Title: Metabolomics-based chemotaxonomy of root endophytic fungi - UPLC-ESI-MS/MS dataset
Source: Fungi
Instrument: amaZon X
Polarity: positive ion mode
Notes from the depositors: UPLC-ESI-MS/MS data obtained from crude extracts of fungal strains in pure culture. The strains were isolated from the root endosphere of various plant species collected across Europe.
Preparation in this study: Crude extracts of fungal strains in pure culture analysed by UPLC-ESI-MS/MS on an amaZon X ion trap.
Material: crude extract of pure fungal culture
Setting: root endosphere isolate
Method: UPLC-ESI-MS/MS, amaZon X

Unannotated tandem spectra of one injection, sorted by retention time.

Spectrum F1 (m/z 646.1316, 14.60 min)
dominant (over 60%): [527.3339]
major (25 to 60%): [528.3079]
minor (5 to 25%): [567.3419 601.4523 644.4622]
trace (up to 5%): [364.2370 391.3340 441.3166 591.2253 627.4193]

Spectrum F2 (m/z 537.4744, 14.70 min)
dominant (over 60%): [255.1384]
minor (5 to 25%): [197.1357 213.1390 256.1652 491.4031]
trace (up to 5%): [215.0796 479.3810 492.2952 520.5026 535.3510]

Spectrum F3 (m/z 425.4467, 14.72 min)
dominant (over 60%): [407.2121]
major (25 to 60%): [221.1157 328.0594 365.1365 366.4171 379.3033 380.3198 407.4416 408.1831 410.0025]

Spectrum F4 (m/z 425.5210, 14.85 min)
dominant (over 60%): [407.2415]
major (25 to 60%): [239.0766 244.2122 408.1963 408.3677]
minor (5 to 25%): [200.0296 271.1305 365.1134 406.2895 410.0050]

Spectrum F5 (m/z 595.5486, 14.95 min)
dominant (over 60%): [313.1744]
minor (5 to 25%): [255.1230 271.1281 314.2034]
trace (up to 5%): [213.0983 256.0926 272.1213 593.5264]

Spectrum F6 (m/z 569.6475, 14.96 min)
dominant (over 60%): [313.1681]
major (25 to 60%): [255.1518]
minor (5 to 25%): [271.1197 314.2000 371.1566]
trace (up to 5%): [213.1250 256.0929 272.0832 312.3328 553.2690]

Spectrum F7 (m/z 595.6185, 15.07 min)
dominant (over 60%): [313.1746]
major (25 to 60%): [255.1742]
minor (5 to 25%): [271.1193 314.1726]
trace (up to 5%): [213.0404 256.0996]

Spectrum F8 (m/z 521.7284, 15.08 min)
dominant (over 60%): [239.0799 461.3466]
major (25 to 60%): [462.3633]
minor (5 to 25%): [270.3276 296.2397 404.1377 463.3047 503.2173 504.3141 505.1019]

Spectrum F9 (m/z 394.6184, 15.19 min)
dominant (over 60%): [134.1047]
major (25 to 60%): [322.2392 323.2166]
minor (5 to 25%): [135.1110 252.1261 282.2107 324.2069]
trace (up to 5%): [133.1021]

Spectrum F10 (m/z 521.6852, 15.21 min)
dominant (over 60%): [461.3596]
major (25 to 60%): [239.0573 298.2749 462.3234 503.2194 504.3676]
minor (5 to 25%): [349.2886 463.3533 475.2608 505.4028]

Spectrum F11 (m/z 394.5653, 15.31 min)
dominant (over 60%): [268.1385]
major (25 to 60%): [134.1562 269.1481]
minor (5 to 25%): [199.0920 211.1423 225.1397 267.1501 322.2155 323.2185 335.2439]

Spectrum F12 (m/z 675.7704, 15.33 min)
dominant (over 60%): [323.2255 419.1582 541.2512]
major (25 to 60%): [542.3837 549.2628 563.1951 631.2384]
minor (5 to 25%): [263.1741 408.2405 541.4158]

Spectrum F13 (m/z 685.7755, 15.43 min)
dominant (over 60%): [402.9300 428.9799 640.2092]
major (25 to 60%): [214.0534 332.2404 371.3661 553.6157 629.4619 647.2710 679.3657]

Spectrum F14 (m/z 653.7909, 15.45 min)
dominant (over 60%): [371.2123]
minor (5 to 25%): [271.1047 313.1868 329.1992 372.2013]
trace (up to 5%): [314.1816]

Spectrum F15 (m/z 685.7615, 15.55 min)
dominant (over 60%): [429.2101]
major (25 to 60%): [371.1075 387.1609 430.1306 515.3167 615.3622 617.4250 640.2612 641.3250 683.4094]

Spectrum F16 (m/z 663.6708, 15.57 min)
dominant (over 60%): [607.3080]
major (25 to 60%): [551.2609 552.2632 608.2983]
minor (5 to 25%): [495.2680 496.2111]
trace (up to 5%): [549.2903 553.2201 609.2944 661.4677]

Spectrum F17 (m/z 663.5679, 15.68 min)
dominant (over 60%): [607.3047]
major (25 to 60%): [551.2896]
minor (5 to 25%): [336.1496 495.2566 549.2332 552.2692 608.2939 661.3751]
trace (up to 5%): [543.4017 550.2489]

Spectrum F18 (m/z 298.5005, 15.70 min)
dominant (over 60%): [186.9902 268.2835 279.1054]
major (25 to 60%): [182.9284 184.1157 200.0213 240.1780 252.8343 254.8713 279.9611]

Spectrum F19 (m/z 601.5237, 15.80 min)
dominant (over 60%): [349.1499 599.3951]
minor (5 to 25%): [350.1642 459.3528]
trace (up to 5%): [283.1648 415.2510 460.3926 471.3194 545.3398 563.3427]

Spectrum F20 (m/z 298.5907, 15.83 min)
dominant (over 60%): [252.9899 279.1212]
major (25 to 60%): [138.8344 166.8344 226.8656 231.0088 252.0006 254.2080 254.9594]
minor (5 to 25%): [184.9901]

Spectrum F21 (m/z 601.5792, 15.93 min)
dominant (over 60%): [349.1700]
major (25 to 60%): [350.1392]
minor (5 to 25%): [199.1017 311.2063 415.2172 459.4174 475.3274 544.1663 545.1901 584.2216]

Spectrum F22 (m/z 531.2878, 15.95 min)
dominant (over 60%): [493.3496]
major (25 to 60%): [494.3293]
minor (5 to 25%): [197.0532 349.1144 435.3073 436.2731 487.3103 495.4443 515.1737 529.3308]

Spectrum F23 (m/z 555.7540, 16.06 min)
dominant (over 60%): [519.3697]
major (25 to 60%): [260.1765 520.3784]
minor (5 to 25%): [327.1914 371.1685 461.3250 537.3262 539.3859]
trace (up to 5%): [298.1683 538.3951]

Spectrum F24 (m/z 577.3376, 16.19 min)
dominant (over 60%): [535.3494 575.3511]
major (25 to 60%): [295.1609]
minor (5 to 25%): [237.1437 253.1337 296.0859 536.3226 559.2294]
trace (up to 5%): [254.1206 560.3680]

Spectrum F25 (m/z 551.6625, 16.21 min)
dominant (over 60%): [299.3320 323.3144 509.3614 534.4172]
major (25 to 60%): [295.2607 425.1451 465.1396 507.3566 532.3318 535.4190]

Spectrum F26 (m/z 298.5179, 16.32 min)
dominant (over 60%): [123.0844 169.1156 263.2160 279.1174]
major (25 to 60%): [133.1468 153.1156 159.1684 177.1474]
minor (5 to 25%): [156.9555 268.2832]

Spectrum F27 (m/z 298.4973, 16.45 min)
dominant (over 60%): [111.1399 140.0532 158.0000 219.2093 229.8972 252.8926 255.2093 264.2094]
major (25 to 60%): [158.1474 240.1779]

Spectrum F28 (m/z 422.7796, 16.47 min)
dominant (over 60%): [336.2455]
major (25 to 60%): [134.1001 337.2497]
minor (5 to 25%): [148.1042 195.0910 296.2221 322.2284 338.2650 350.3210 377.2275]

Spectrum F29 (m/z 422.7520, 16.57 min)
dominant (over 60%): [336.2416]
major (25 to 60%): [134.1301 337.2465]
minor (5 to 25%): [148.1356 296.2306 322.2547 338.3224 350.2517]
trace (up to 5%): [195.1310 351.2693]

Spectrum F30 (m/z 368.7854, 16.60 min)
dominant (over 60%): [324.3117]
minor (5 to 25%): [311.2736 325.3852]
trace (up to 5%): [213.1402 265.1906 273.3283 301.1153 321.0535 328.6780 350.3564]

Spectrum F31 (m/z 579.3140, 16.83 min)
dominant (over 60%): [577.3777]
major (25 to 60%): [297.1979]
minor (5 to 25%): [239.2178 255.1276 295.2191 505.3933 535.1528 560.3934 560.7319 561.3274]

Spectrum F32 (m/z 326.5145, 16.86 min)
dominant (over 60%): [186.2061]
minor (5 to 25%): [187.2312]
trace (up to 5%): [191.9592 239.0950 242.1498 284.2572]

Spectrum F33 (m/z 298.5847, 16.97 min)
dominant (over 60%): [252.7349 262.2718]
major (25 to 60%): [137.1433 199.9603 250.8968 268.3338 279.1973 280.1782 281.0840 287.0216]

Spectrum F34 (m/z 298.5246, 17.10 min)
dominant (over 60%): [135.1155 253.0706 281.0044]
major (25 to 60%): [124.0846 161.0273 239.1153 252.8455 254.8967 279.8030]
minor (5 to 25%): [254.0920]

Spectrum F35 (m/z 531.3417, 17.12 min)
dominant (over 60%): [296.3225]
major (25 to 60%): [512.4255 529.3170]
minor (5 to 25%): [297.3103 349.1060 486.2789 487.2734 513.3783 514.4553 515.1983]

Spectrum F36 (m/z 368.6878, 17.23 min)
dominant (over 60%): [324.3503]
minor (5 to 25%): [255.2370 268.1787 325.3336 350.2645]
trace (up to 5%): [159.0457 183.0530 298.8394 333.0540 349.1858]

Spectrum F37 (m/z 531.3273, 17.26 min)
dominant (over 60%): [296.3344]
major (25 to 60%): [512.3674 529.3743]
minor (5 to 25%): [297.3111 349.1516 473.3923 487.1843 511.3078 513.4094 515.2047]

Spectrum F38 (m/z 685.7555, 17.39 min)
dominant (over 60%): [428.9976]
major (25 to 60%): [429.9776 431.0058 640.2638 683.4225]
minor (5 to 25%): [354.9695 515.3341 666.4225 680.5653 681.6271]

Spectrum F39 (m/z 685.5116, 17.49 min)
dominant (over 60%): [429.0244]
major (25 to 60%): [430.0307 430.9905]
minor (5 to 25%): [355.0712 432.0108 640.2646 666.5818 667.5742 668.5364 683.4482]

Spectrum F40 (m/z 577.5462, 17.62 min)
dominant (over 60%): [296.3285 531.2508 560.5400]
major (25 to 60%): [532.3069 533.2043 561.5560 575.3578]
minor (5 to 25%): [297.3646 314.3553 535.2906]

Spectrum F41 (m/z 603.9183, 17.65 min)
dominant (over 60%): [265.1986]
major (25 to 60%): [295.2466 437.2455 531.2303 574.3696 584.4038 586.3871 593.6206]
minor (5 to 25%): [561.2204 595.9460]

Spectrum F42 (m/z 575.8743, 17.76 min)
dominant (over 60%): [263.2343 313.2865 319.2493]
major (25 to 60%): [265.2470 533.1794 555.5538 556.1395 558.1382 559.1377 559.5212]

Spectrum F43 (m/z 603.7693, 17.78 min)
dominant (over 60%): [265.2367]
major (25 to 60%): [295.2711 339.3207 517.5482 544.7415 562.7654 584.4464 585.3774 586.5197 589.4954]

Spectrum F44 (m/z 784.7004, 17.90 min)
dominant (over 60%): [522.4149 575.3642 600.4343 611.3679 613.4351 738.4903 764.6111 766.4304 767.4086 782.5137]

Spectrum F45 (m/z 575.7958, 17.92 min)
dominant (over 60%): [263.2241]
major (25 to 60%): [161.1522 239.1318 313.1460 314.2131 319.1970 393.0525 501.2829 544.2734 559.2124]

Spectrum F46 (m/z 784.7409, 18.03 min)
dominant (over 60%): [502.3123 600.4562 630.5223 747.2339 765.0787 765.4531 766.1791 769.3027]
major (25 to 60%): [541.1202 685.6119]

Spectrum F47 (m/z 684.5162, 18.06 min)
dominant (over 60%): [429.0104 666.6597]
major (25 to 60%): [430.0298 667.5936]
minor (5 to 25%): [354.9948 355.9508 359.9715 431.0152 513.3832 664.5412]

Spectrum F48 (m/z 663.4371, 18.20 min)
dominant (over 60%): [551.3217 607.2908]
major (25 to 60%): [543.3440 552.2866 608.3181]
minor (5 to 25%): [495.2289 544.3717 549.1526 583.2474 647.3033]

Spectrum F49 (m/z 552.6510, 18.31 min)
dominant (over 60%): [361.8822]
minor (5 to 25%): [359.8655 471.7052 491.1947 491.6642 492.1441 492.5194 493.1964 523.4943 523.8768]

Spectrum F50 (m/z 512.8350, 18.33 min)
dominant (over 60%): [471.7065 484.6818 485.6871 489.8737 491.3577]
major (25 to 60%): [466.7688 490.7426 491.7446 492.3970 492.7508]

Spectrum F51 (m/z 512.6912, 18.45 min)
dominant (over 60%): [484.6970 485.5141 486.4456 490.3354 491.7332 492.7863 494.7030 495.1457 512.6952]
major (25 to 60%): [504.7553]

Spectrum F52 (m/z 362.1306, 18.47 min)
dominant (over 60%): [289.8889]
major (25 to 60%): [171.9900 199.9844 261.9356 317.8720]
minor (5 to 25%): [217.9612 218.9035 290.9100 319.9492 336.8088]

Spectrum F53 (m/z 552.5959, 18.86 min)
dominant (over 60%): [361.8508]
minor (5 to 25%): [359.8476 362.9241 471.6666 491.0362 492.0262 492.6831 494.0856 523.1489 523.5067]

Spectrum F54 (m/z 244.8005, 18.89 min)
dominant (over 60%): [172.9796]
major (25 to 60%): [170.9489]
minor (5 to 25%): [120.1492 137.9258 174.0026 175.1759 200.0283 203.7746 217.0314 235.0531]

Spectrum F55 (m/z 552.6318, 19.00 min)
dominant (over 60%): [361.8903]
minor (5 to 25%): [362.8385 490.5796 491.2701 492.8547 493.2393 493.9193 523.4554 523.7747 524.0873]

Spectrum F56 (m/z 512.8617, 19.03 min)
dominant (over 60%): [472.1108 476.7305 485.1015 485.8421 486.8638 490.7312 492.1908 492.9472 495.5132 504.6915]

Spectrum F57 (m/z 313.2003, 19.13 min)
dominant (over 60%): [109.0630 173.0842 239.1689 241.2407 257.3157 285.8396]
major (25 to 60%): [149.1150 254.0529 293.8076 293.9984]

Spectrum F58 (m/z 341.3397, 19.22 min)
dominant (over 60%): [144.1329 149.1775 208.2095 272.0217 284.1165 324.2717]
major (25 to 60%): [145.0533 285.1154 297.9902 319.8334]

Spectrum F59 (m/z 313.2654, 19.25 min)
dominant (over 60%): [109.1459 151.1154 248.3028 257.2207 291.0087 294.7719]
major (25 to 60%): [125.0677 239.2735 258.2713 301.7720]

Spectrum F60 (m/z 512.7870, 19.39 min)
dominant (over 60%): [474.7432 475.1519 491.4629 495.0567 495.3409 495.9574 497.5243 499.9609 501.2858 511.1836]

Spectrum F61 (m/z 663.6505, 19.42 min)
dominant (over 60%): [551.2209 607.3092 608.2683]
minor (5 to 25%): [495.1422 496.1862 552.2084 608.8126 647.3969]
trace (up to 5%): [553.1816 618.5217]
